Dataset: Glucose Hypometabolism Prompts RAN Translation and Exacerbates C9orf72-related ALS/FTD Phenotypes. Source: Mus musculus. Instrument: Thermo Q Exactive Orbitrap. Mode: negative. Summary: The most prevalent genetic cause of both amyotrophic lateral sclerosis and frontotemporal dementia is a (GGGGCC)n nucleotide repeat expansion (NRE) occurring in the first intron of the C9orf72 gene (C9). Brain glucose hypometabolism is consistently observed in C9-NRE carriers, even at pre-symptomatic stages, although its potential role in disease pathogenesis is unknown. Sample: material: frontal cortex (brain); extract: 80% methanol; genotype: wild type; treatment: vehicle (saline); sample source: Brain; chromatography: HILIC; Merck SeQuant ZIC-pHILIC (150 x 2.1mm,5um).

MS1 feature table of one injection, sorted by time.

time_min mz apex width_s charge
11.10 227.201 2.3e4 10 -
11.10 255.018 2.3e4 7 -
11.10 382.135 2.3e4 8 -
11.12 635.142 2.6e5 12 1
11.12 74.025 1.3e5 21 -
11.12 324.093 9.2e4 11 -
11.12 149.024 4.9e4 26 -
11.12 516.114 4.8e4 8 -
11.12 657.123 4.0e4 12 -
11.12 254.078 3.5e4 10 -
11.12 159.030 3.3e4 7 -
11.12 347.025 2.9e4 13 -
11.12 391.021 2.8e4 16 -
11.12 161.035 2.7e4 12 -
11.12 139.007 2.6e4 8 -
11.12 165.030 2.4e4 17 -
11.14 137.035 9.7e4 78 -
11.14 306.213 8.6e4 5 -
11.14 154.051 4.0e4 45 -
11.14 942.225 3.9e4 8 -
11.14 215.994 3.1e4 30 -
11.14 410.050 2.2e4 8 -
11.16 299.038 2.2e5 12 -
11.16 481.100 1.5e5 11 -
11.16 125.900 1.2e5 6 -
11.16 140.035 8.2e4 187 -
11.16 280.103 6.8e4 12 -
11.16 193.014 5.4e4 42 -
11.16 212.998 4.3e4 7 -
11.16 185.057 3.4e4 7 -
11.16 250.145 3.4e4 7 -
11.18 211.001 1.3e5 19 -
11.18 154.087 5.6e4 56 -
11.18 368.065 4.8e4 8 -
11.18 127.897 4.0e4 14 -
11.18 234.033 3.9e4 8 -
11.18 320.011 3.8e4 6 -
11.18 155.035 3.2e4 7 -
11.18 137.003 2.8e4 17 -
11.20 356.976 2.6e5 8 -
